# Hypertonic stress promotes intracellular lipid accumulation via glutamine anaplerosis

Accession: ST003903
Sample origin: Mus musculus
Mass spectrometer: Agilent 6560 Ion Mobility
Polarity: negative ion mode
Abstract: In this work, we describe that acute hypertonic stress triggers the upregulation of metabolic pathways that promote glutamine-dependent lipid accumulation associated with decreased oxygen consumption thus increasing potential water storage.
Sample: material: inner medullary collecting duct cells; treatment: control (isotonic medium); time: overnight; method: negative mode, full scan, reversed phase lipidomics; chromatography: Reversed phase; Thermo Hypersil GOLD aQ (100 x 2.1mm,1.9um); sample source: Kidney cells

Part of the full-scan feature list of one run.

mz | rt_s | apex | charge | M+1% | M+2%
1646.1267 | 758 | 1.4e4 | - | - | -
1622.1374 | 758 | 1.2e4 | - | - | -
895.5713 | 758 | 9.4e3 | - | - | -
1524.0866 | 759 | 1.6e4 | - | - | -
1566.1164 | 759 | 1.3e4 | - | - | -
904.5799 | 759 | 1.2e4 | 1 | 57 | -
711.0395 | 759 | 7.8e3 | - | - | -
629.0309 | 759 | 7.6e3 | - | - | -
726.5099 | 760 | 1.6e4 | - | - | -
1557.1110 | 760 | 1.5e4 | - | - | -
545.0235 | 760 | 8.9e3 | - | - | -
423.0110 | 760 | 8.6e3 | - | - | -
415.0113 | 760 | 8.1e3 | - | - | -
747.0441 | 760 | 7.8e3 | - | - | -
583.0302 | 760 | 7.8e3 | - | - | -
744.5293 | 761 | 2.3e4 | 1 | 47 | -
165.0407 | 761 | 2.2e4 | - | - | -
239.0595 | 761 | 1.6e4 | - | - | -
313.0783 | 761 | 1.5e4 | - | - | -
841.5219 | 761 | 1.4e4 | - | - | -
339.0076 | 761 | 8.9e3 | - | - | -
1549.0954 | 761 | 8.7e3 | 1 | 74 | -
697.0400 | 761 | 8.5e3 | - | - | -
1647.1380 | 761 | 8.3e3 | - | - | -
429.0126 | 761 | 8.1e3 | - | - | -
687.0360 | 761 | 7.9e3 | - | - | -
519.0230 | 761 | 7.9e3 | - | - | -
597.0293 | 761 | 7.7e3 | - | - | -
842.5290 | 762 | 1.2e4 | - | - | -
319.0019 | 762 | 9.9e3 | - | - | -
513.0189 | 762 | 9.2e3 | - | - | -
449.0125 | 762 | 8.7e3 | - | - | -
689.0375 | 762 | 8.5e3 | - | - | -
445.0159 | 762 | 8.5e3 | - | - | -
413.0123 | 762 | 8.5e3 | - | - | -
381.0084 | 762 | 8.4e3 | - | - | -
451.0155 | 762 | 8.4e3 | - | - | -
437.0175 | 762 | 8.3e3 | - | - | -
487.0194 | 762 | 8.3e3 | - | - | -
679.0363 | 762 | 8.1e3 | - | - | -
703.0410 | 762 | 8.0e3 | - | - | -
741.0413 | 762 | 7.7e3 | - | - | -
549.0239 | 762 | 7.7e3 | - | - | -
561.0254 | 762 | 7.6e3 | - | - | -
793.0482 | 762 | 7.6e3 | - | - | -
473.0161 | 762 | 7.6e3 | - | - | -
782.4968 | 763 | 2.3e4 | 1 | 50 | -
1518.0817 | 763 | 1.7e4 | 1 | 103 | 53
594.5113 | 763 | 1.2e4 | - | - | -
732.5085 | 763 | 1.0e4 | - | - | -
395.0121 | 763 | 9.6e3 | - | - | -
832.5136 | 763 | 9.5e3 | - | - | -
611.0313 | 763 | 9.0e3 | - | - | -
577.0271 | 763 | 8.9e3 | - | - | -
1493.0711 | 763 | 8.7e3 | - | - | -
281.0000 | 763 | 8.4e3 | - | - | -
581.0240 | 763 | 8.4e3 | - | - | -
291.0052 | 763 | 8.4e3 | - | - | -
491.0188 | 763 | 8.4e3 | - | - | -
751.0431 | 763 | 8.4e3 | - | - | -
779.0451 | 763 | 8.3e3 | - | - | -
497.0205 | 763 | 8.2e3 | - | - | -
607.0305 | 763 | 8.1e3 | - | - | -
537.0234 | 763 | 8.1e3 | - | - | -
323.0091 | 763 | 8.1e3 | - | - | -
855.0512 | 763 | 7.9e3 | - | - | -
331.0008 | 763 | 7.9e3 | - | - | -
477.0189 | 763 | 7.9e3 | - | - | -
527.0241 | 763 | 7.8e3 | - | - | -
783.0467 | 763 | 7.8e3 | - | - | -
383.0106 | 763 | 7.7e3 | - | - | -
391.0072 | 763 | 7.7e3 | - | - | -
599.0278 | 763 | 7.6e3 | - | - | -
899.5667 | 764 | 2.0e4 | 1 | 59 | -
647.5972 | 764 | 1.1e4 | - | - | -
357.0038 | 764 | 9.3e3 | - | - | -
455.0159 | 764 | 9.1e3 | - | - | -
735.6504 | 764 | 9.1e3 | - | - | -
465.0171 | 764 | 8.5e3 | - | - | -
595.5193 | 764 | 8.4e3 | - | - | -
579.0263 | 764 | 8.1e3 | - | - | -
194.9893 | 764 | 8.0e3 | - | - | -
427.0141 | 764 | 7.8e3 | - | - | -
453.0159 | 764 | 7.7e3 | - | - | -
665.6066 | 765 | 2.2e4 | 1 | 56 | -
665.5527 | 765 | 1.8e4 | - | - | -
1544.1004 | 765 | 1.5e4 | 1 | 101 | 51
612.5209 | 765 | 1.4e4 | - | - | -
1612.1256 | 765 | 1.1e4 | 1 | 82 | -
589.5562 | 765 | 1.0e4 | - | - | -
1552.0971 | 765 | 7.9e3 | - | - | -
505.0198 | 765 | 7.8e3 | - | - | -
770.5352 | 766 | 2.2e4 | 1 | 56 | -
1570.1256 | 766 | 1.4e4 | - | - | -
474.2852 | 766 | 8.2e3 | - | - | -
367.3580 | 767 | 1.6e4 | - | - | -
817.5203 | 768 | 1.4e4 | - | - | -
1510.0545 | 768 | 1.3e4 | 1 | 88 | -
1589.1795 | 769 | 2.3e4 | 1 | 95 | -
1488.0781 | 769 | 2.1e4 | 1 | 84 | 86
1454.0658 | 769 | 1.8e4 | 1 | 89 | 54
1484.0381 | 769 | 1.4e4 | 1 | 87 | -
1527.1425 | 770 | 2.2e4 | 1 | 98 | -
1539.1346 | 770 | 1.3e4 | 1 | 132 | -
1428.0973 | 770 | 1.1e4 | 1 | 57 | -
1500.0930 | 771 | 1.9e4 | - | - | -
1554.2001 | 771 | 1.5e4 | - | - | -
1618.1934 | 771 | 1.1e4 | 1 | 84 | -
795.5887 | 772 | 2.0e4 | - | - | -
833.5759 | 772 | 1.2e4 | - | - | -
1465.0732 | 772 | 1.2e4 | - | - | -
1487.1272 | 772 | 1.1e4 | - | - | -
834.5623 | 772 | 7.7e3 | - | - | -
1433.0710 | 773 | 1.5e4 | 1 | 85 | 51
1438.0575 | 773 | 1.3e4 | 1 | 92 | -
1525.0897 | 773 | 1.1e4 | - | - | -
1637.1036 | 773 | 1.0e4 | 1 | 107 | -
1459.0870 | 773 | 8.2e3 | 1 | 94 | -
708.5450 | 774 | 2.3e4 | - | - | -
1611.0864 | 774 | 2.2e4 | 1 | 93 | -
1495.1107 | 774 | 1.4e4 | - | - | -
1586.0783 | 775 | 1.4e4 | - | - | -
1396.0157 | 775 | 8.9e3 | 1 | 92 | -
1631.1814 | 776 | 1.5e4 | - | - | -
663.6236 | 776 | 1.5e4 | 1 | 49 | -
1422.0333 | 776 | 1.1e4 | 1 | 93 | -
858.5429 | 776 | 9.7e3 | - | - | -
1624.1624 | 776 | 9.5e3 | 1 | 75 | -
1575.1306 | 776 | 7.7e3 | - | - | -
1542.1248 | 777 | 1.7e4 | - | - | -
929.5371 | 777 | 1.6e4 | 1 | 66 | -
1569.1639 | 777 | 1.5e4 | - | - | -
819.5679 | 777 | 1.2e4 | - | - | -
1512.0756 | 777 | 8.3e3 | - | - | -
1613.1068 | 778 | 1.7e4 | - | - | -
1491.0905 | 778 | 1.4e4 | - | - | -
1496.1050 | 778 | 1.4e4 | 1 | 74 | -
1563.1236 | 778 | 8.2e3 | - | - | -
1568.1633 | 778 | 8.0e3 | - | - | -
1632.1885 | 779 | 1.7e4 | 1 | 90 | 52
1584.1514 | 779 | 1.6e4 | 1 | 97 | -
1558.1427 | 779 | 1.5e4 | - | - | -
1629.1279 | 779 | 1.5e4 | 1 | 105 | -
1596.1514 | 779 | 1.4e4 | 1 | 95 | -
1450.0615 | 779 | 1.3e4 | - | - | -
1424.0488 | 779 | 1.1e4 | - | - | -
1398.0298 | 779 | 8.0e3 | - | - | -
1523.1147 | 779 | 7.8e3 | - | - | -
1606.1700 | 780 | 2.3e4 | 1 | 103 | 67
1466.0905 | 780 | 2.2e4 | 1 | 95 | -
906.5879 | 780 | 2.2e4 | 1 | 55 | -
1440.0756 | 780 | 2.0e4 | 1 | 87 | -
1570.1527 | 780 | 1.8e4 | 1 | 86 | -
1451.0910 | 780 | 1.2e4 | - | - | -
1622.1651 | 780 | 1.1e4 | 1 | 103 | -
1528.1155 | 781 | 1.5e4 | - | - | -
1553.1039 | 781 | 8.1e3 | - | - | -
661.6131 | 782 | 2.0e4 | 1 | 48 | -
824.5537 | 782 | 1.3e4 | - | - | -
1489.1474 | 782 | 1.2e4 | 1 | 93 | -
1262.0399 | 782 | 1.2e4 | 1 | 89 | -
687.4976 | 783 | 1.7e4 | - | - | -
1288.0547 | 783 | 1.5e4 | 1 | 81 | -
1452.0937 | 783 | 1.3e4 | 1 | 88 | -
1350.0903 | 783 | 8.4e3 | 1 | 95 | -
1335.1116 | 783 | 8.0e3 | - | - | -
129.0192 | 783 | 7.7e3 | - | - | -
1468.0958 | 784 | 2.4e4 | 1 | 81 | 42
1515.1621 | 784 | 1.9e4 | 1 | 85 | -
837.0500 | 784 | 7.6e3 | - | - | -
1454.1106 | 785 | 2.3e4 | 1 | 90 | 45
649.6121 | 785 | 1.5e4 | - | - | -
1300.0744 | 785 | 1.3e4 | 1 | 81 | -
1579.1146 | 786 | 2.4e4 | 1 | 101 | -
1655.1336 | 786 | 1.7e4 | 1 | 100 | 66
1390.0631 | 786 | 1.3e4 | 1 | 102 | 108
883.5967 | 786 | 1.2e4 | - | - | -
1642.1662 | 786 | 1.1e4 | - | - | -
713.5152 | 786 | 1.0e4 | - | - | -
1671.1394 | 787 | 2.0e4 | 1 | 101 | 65
1681.1562 | 787 | 1.7e4 | 1 | 94 | 55
1603.1149 | 787 | 1.7e4 | 1 | 91 | -
1458.0889 | 787 | 1.7e4 | 1 | 89 | 49
850.5928 | 787 | 1.5e4 | 1 | 49 | -
808.5130 | 787 | 1.2e4 | - | - | -
1563.0908 | 787 | 9.8e3 | 1 | 84 | -
1631.1401 | 788 | 2.4e4 | - | - | -
1416.0766 | 788 | 1.5e4 | 1 | 90 | 70
1697.1537 | 788 | 1.4e4 | 1 | 101 | -
1587.0994 | 788 | 1.3e4 | 1 | 100 | 82
1649.0901 | 788 | 7.9e3 | - | - | -
1637.0990 | 789 | 1.6e4 | 1 | 94 | -
431.0115 | 789 | 8.2e3 | - | - | -
481.0157 | 789 | 7.6e3 | - | - | -
914.6447 | 790 | 1.5e4 | 1 | 52 | -
307.0038 | 790 | 8.3e3 | - | - | -
339.0081 | 790 | 8.2e3 | - | - | -
759.0417 | 790 | 7.9e3 | - | - | -
291.0059 | 790 | 7.8e3 | - | - | -
811.6136 | 790 | 7.7e3 | - | - | -
